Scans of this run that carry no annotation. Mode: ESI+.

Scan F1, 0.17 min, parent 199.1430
++++ [over 70%]: [98.976 158.012 199.144]
+++ [30 to 70%]: [157.974 175.985]
++ [10 to 30%]: [71.954 140.002 157.097 176.024 180.977]
+ [up to 10%]: [54.988 56.968 57.937 59.062 116.987 157.021 158.046 181.031 181.114]

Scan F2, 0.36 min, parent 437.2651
++++ [over 70%]: [437.264]
+++ [30 to 70%]: [59.063]
++ [10 to 30%]: [241.129 402.220 419.168 420.156]
+ [up to 10%]: [137.045 154.052 170.091 195.036 223.118 224.101 225.107 227.135 241.089 242.134 267.112 279.943 296.869 323.131 330.844 334.993 377.151 385.315 393.176 394.170 419.102]

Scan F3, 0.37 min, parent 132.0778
++++ [over 70%]: [90.056 132.077]
++ [10 to 30%]: [87.057 114.066]
+ [up to 10%]: [58.055 72.058 86.073 87.080 115.050]

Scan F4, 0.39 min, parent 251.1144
++++ [over 70%]: [126.021 241.153]
+++ [30 to 70%]: [229.154 241.130 251.113]
++ [10 to 30%]: [109.076 153.064 170.091]
+ [up to 10%]: [96.070 108.010 149.024 196.096 207.126 224.104]

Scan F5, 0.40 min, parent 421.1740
++++ [over 70%]: [263.148 326.104]
+++ [30 to 70%]: [269.121]
++ [10 to 30%]: [132.076 166.948 169.992 185.962 193.100 195.038 262.323 263.169 269.140 325.912 326.146]
+ [up to 10%]: [263.111 303.025]

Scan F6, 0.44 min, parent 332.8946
++++ [over 70%]: [136.941 234.917]
++ [10 to 30%]: [332.895]

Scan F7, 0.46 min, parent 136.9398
++++ [over 70%]: [136.940]
+ [up to 10%]: [53.042 55.032 65.040 67.044 67.057 80.052 82.041 92.052 94.046 95.080 109.072 110.039 120.044]

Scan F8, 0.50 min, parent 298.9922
++++ [over 70%]: [298.993]
+ [up to 10%]: [57.075 59.062 105.039 130.940 137.063 140.997 142.006 149.059 153.013 156.102 160.908 170.093 176.874 187.000 201.017 201.068 201.101 217.019 222.989 224.994 238.999 243.061 263.196 280.974 282.133 282.199]

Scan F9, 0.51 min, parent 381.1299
++++ [over 70%]: [298.993]
+++ [30 to 70%]: [381.134]
++ [10 to 30%]: [187.002 299.082 299.122 299.143]
+ [up to 10%]: [212.850 238.998 280.982 298.927 299.177 320.993 329.248]

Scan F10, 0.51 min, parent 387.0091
++++ [over 70%]: [387.012]
++ [10 to 30%]: [250.972 298.992 381.131 381.166]
+ [up to 10%]: [105.071 114.891 134.984 138.939 160.902 173.128 175.001 176.875 212.851 214.842 222.991 238.999 250.810 281.107 289.048 289.082 289.119 299.080 299.132 305.049 305.091 321.082 326.736 327.029 329.236 380.901 380.984 381.078 381.213 381.256 381.303]

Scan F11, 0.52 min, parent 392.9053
++++ [over 70%]: [387.011]
+++ [30 to 70%]: [294.929 387.183 392.910]
++ [10 to 30%]: [136.941 212.850 250.973 387.097]
+ [up to 10%]: [166.950 294.873 381.134 381.164 387.050]

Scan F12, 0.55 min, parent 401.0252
++++ [over 70%]: [312.194]
+++ [30 to 70%]: [136.939 401.024]
++ [10 to 30%]: [232.992 303.052 341.007]
+ [up to 10%]: [174.894 233.076 239.126 312.136 312.159 312.251 319.102]

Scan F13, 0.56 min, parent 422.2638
++++ [over 70%]: [422.265]
+++ [30 to 70%]: [401.028]
++ [10 to 30%]: [303.051 312.191 341.009 401.156 401.182]
+ [up to 10%]: [59.061 174.894 176.875 195.037 212.858 232.988 271.096 277.175 294.212 312.125 312.233 359.016 363.153 401.108 401.213 401.244 401.306 419.028]

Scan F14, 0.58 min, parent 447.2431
++++ [over 70%]: [445.233]
++ [10 to 30%]: [59.063 426.140 447.243]

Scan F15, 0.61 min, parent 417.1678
++++ [over 70%]: [409.164]
+++ [30 to 70%]: [387.180]
++ [10 to 30%]: [358.228 408.999 417.168]
+ [up to 10%]: [267.124 404.206 409.233 409.284]

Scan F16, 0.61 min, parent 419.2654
++++ [over 70%]: [409.163 419.267]
+++ [30 to 70%]: [387.179 417.166]
++ [10 to 30%]: [320.971 358.229 408.993 409.209 409.340 417.184 417.205 417.242 417.265 417.306]
+ [up to 10%]: [149.024 178.937 216.954 267.118 345.144 358.240 358.954 409.300 417.142 417.338]

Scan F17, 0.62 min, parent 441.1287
++++ [over 70%]: [419.269 441.130]
+++ [30 to 70%]: [409.166]
++ [10 to 30%]: [317.017 358.230 387.179 417.098 417.167 417.210 417.264 417.302 419.212 419.237 419.292]
+ [up to 10%]: [59.064 299.008 320.980 334.247 337.105 358.883 359.061 376.973 381.004 408.989 409.008 409.129 409.219 416.960 417.238 418.920 419.039 419.129 419.158 419.182 419.314 419.340]

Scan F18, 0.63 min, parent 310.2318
++++ [over 70%]: [310.236]
+++ [30 to 70%]: [250.178]
++ [10 to 30%]: [59.065 136.933 143.152 195.036 293.212]
+ [up to 10%]: [59.059 59.062 278.193 292.216]

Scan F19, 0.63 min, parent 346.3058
++++ [over 70%]: [324.244]
+++ [30 to 70%]: [59.064]
++ [10 to 30%]: [280.179 346.306]
+ [up to 10%]: [175.123]

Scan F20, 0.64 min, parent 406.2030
++++ [over 70%]: [372.243]
++ [10 to 30%]: [212.117 356.211 406.201]

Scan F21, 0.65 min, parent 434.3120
++++ [over 70%]: [372.246 406.202 434.311]
+++ [30 to 70%]: [212.118]
++ [10 to 30%]: [59.063 195.090 356.211 417.218]
+ [up to 10%]: [313.145 389.189 406.278 406.300]

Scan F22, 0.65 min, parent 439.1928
++++ [over 70%]: [439.190]
++ [10 to 30%]: [372.245 434.311]
+ [up to 10%]: [59.062 195.093 212.120 239.149 346.130 356.216 361.151 371.066 389.183 406.199 417.222 434.196 434.232]

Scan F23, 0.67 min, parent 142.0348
++++ [over 70%]: [101.009 142.035]
+++ [30 to 70%]: [111.005 124.025]
++ [10 to 30%]: [83.001]
+ [up to 10%]: [82.996 100.981]

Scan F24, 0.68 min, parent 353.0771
++++ [over 70%]: [149.059]
+++ [30 to 70%]: [353.080]
++ [10 to 30%]: [315.126]
+ [up to 10%]: [250.995]

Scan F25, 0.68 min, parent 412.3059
++++ [over 70%]: [353.079]
+++ [30 to 70%]: [412.304]
++ [10 to 30%]: [149.060 315.120]
+ [up to 10%]: [250.990 310.989 311.016 332.151 332.214 353.211 353.258 353.302]

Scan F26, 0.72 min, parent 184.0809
++++ [over 70%]: [101.009]
+++ [30 to 70%]: [82.999 111.004 124.025 143.055]
++ [10 to 30%]: [119.019 142.035 149.060 161.066]
+ [up to 10%]: [101.108 143.018 149.023 184.081]

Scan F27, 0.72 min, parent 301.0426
++++ [over 70%]: [195.036]
+++ [30 to 70%]: [237.082 240.986]
++ [10 to 30%]: [225.133 258.996 261.033 262.031]
+ [up to 10%]: [59.064 98.976 138.965 165.008 180.973 183.008 194.979 195.113 198.985 219.024 237.128 237.179 241.164 241.988 243.019 244.023 255.110 277.005 285.075 285.192]

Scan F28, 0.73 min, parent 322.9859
++++ [over 70%]: [258.997 277.009]
+++ [30 to 70%]: [195.036 237.081 240.987 261.030 322.990]
++ [10 to 30%]: [59.064 98.976 180.982 193.063 198.989 237.182 262.984 277.087 285.240]
+ [up to 10%]: [215.083 216.996 231.073 233.057 237.140 239.080 255.109 255.155 259.995 262.030 278.008 280.976 285.174 291.030 300.015 301.072 301.116 301.239 303.078 305.241]

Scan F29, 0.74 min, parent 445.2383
++++ [over 70%]: [445.242]
+++ [30 to 70%]: [59.063 337.104]
++ [10 to 30%]: [295.038]
+ [up to 10%]: [174.921 192.934 195.033 210.942 252.987 253.026 259.002 277.007 279.090 313.048 323.182 337.162 337.208 337.234 403.001]

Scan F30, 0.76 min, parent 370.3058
++++ [over 70%]: [195.035 237.083]
+++ [30 to 70%]: [85.030]
++ [10 to 30%]: [241.133 277.218 295.224 295.309 311.224]
+ [up to 10%]: [59.063 60.084 144.102 161.132 179.142 191.178 209.191 241.157 241.192 258.997 259.207 277.006 294.937 295.030 295.100 335.302]

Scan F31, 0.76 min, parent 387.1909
++++ [over 70%]: [370.295]
++ [10 to 30%]: [195.034 237.083 331.130 387.193]
+ [up to 10%]: [175.014 277.006 277.217 311.220 327.005]

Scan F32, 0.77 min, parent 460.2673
++++ [over 70%]: [370.296]
+++ [30 to 70%]: [331.133 387.189 388.303 442.366]
++ [10 to 30%]: [216.950 346.013 370.316 377.013 387.012 387.031 388.274 402.272 415.207]
+ [up to 10%]: [59.064 119.086 135.082 175.014 219.026 277.223 283.116 302.998 332.131 388.199 395.041 400.988 425.305 437.069 442.224 442.244 442.296 442.342]

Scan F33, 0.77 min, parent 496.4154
++++ [over 70%]: [370.298 388.307]
+++ [30 to 70%]: [387.194]
++ [10 to 30%]: [59.062 274.971 331.133 387.013 395.042 442.360 460.275 460.363]
+ [up to 10%]: [89.062 175.025 256.971 261.034 283.178 283.213 345.007 376.971 388.027 388.250 415.218 459.958 460.235 460.312 479.400]

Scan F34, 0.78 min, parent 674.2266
++++ [over 70%]: [616.176]
+++ [30 to 70%]: [557.163]
++ [10 to 30%]: [614.180]
+ [up to 10%]: [498.150 674.229]

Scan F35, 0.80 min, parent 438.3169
++++ [over 70%]: [438.322]
+++ [30 to 70%]: [371.298]
++ [10 to 30%]: [239.148 371.042 385.302]
+ [up to 10%]: [159.027 195.033 311.000 312.221 329.004 353.259 370.302 371.247 371.336 402.330 403.314 420.349 421.343]

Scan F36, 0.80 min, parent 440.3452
++++ [over 70%]: [438.318]
+++ [30 to 70%]: [371.298]
++ [10 to 30%]: [438.375 440.347]
+ [up to 10%]: [59.062 195.035 239.148 256.965 274.976 353.267 370.290 371.049 371.237 380.278 385.304 398.978 402.328 403.315 416.980 420.350 438.176 438.201 438.237 438.275]

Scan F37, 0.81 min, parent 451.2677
++++ [over 70%]: [440.195]
+++ [30 to 70%]: [438.319]
++ [10 to 30%]: [59.063 440.285 440.337 440.368]
+ [up to 10%]: [195.033 274.974 304.869 362.257 371.297 393.218 395.096 408.988 439.175 440.154]

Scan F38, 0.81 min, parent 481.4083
++++ [over 70%]: [481.409]
+++ [30 to 70%]: [423.359 440.194 451.288]
++ [10 to 30%]: [59.064 438.316 440.330]
+ [up to 10%]: [175.015 195.035 274.973 276.997 349.006 371.295 371.306 379.029 388.320 390.983 393.209 395.097 397.044 408.983 416.982 421.230 423.245 433.044 438.352 438.373 439.075 440.234 440.269 440.370 451.077 451.164 451.181 451.229 451.333]

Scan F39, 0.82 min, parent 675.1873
++++ [over 70%]: [617.178]
+++ [30 to 70%]: [615.182 619.182]
++ [10 to 30%]: [616.175]
+ [up to 10%]: [558.166 560.169]

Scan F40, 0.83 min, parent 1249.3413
++++ [over 70%]: [617.178 1249.353]
+++ [30 to 70%]: [1231.342]
++ [10 to 30%]: [615.181 616.174 619.181 675.227]
+ [up to 10%]: [558.164 675.188]

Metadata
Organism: Rattus norvegicus
Preparation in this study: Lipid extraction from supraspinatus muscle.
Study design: Rats received bilateral rotator cuff tears of the supraspinatus muscle. Muscle lipidomes were profiled at 0, 10, 30 and 60 days after surgery to follow changes over time.
Sample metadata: time: 60 days after surgery; setting: left shoulder; material: supraspinatus muscle; health: rotator cuff tear
Data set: Metabolomics Workbench ST000666 - GNPS - Rat Rotator Cuff Lipidomics
Tags: Metabolomics Workbench, ST000666, MS analysis
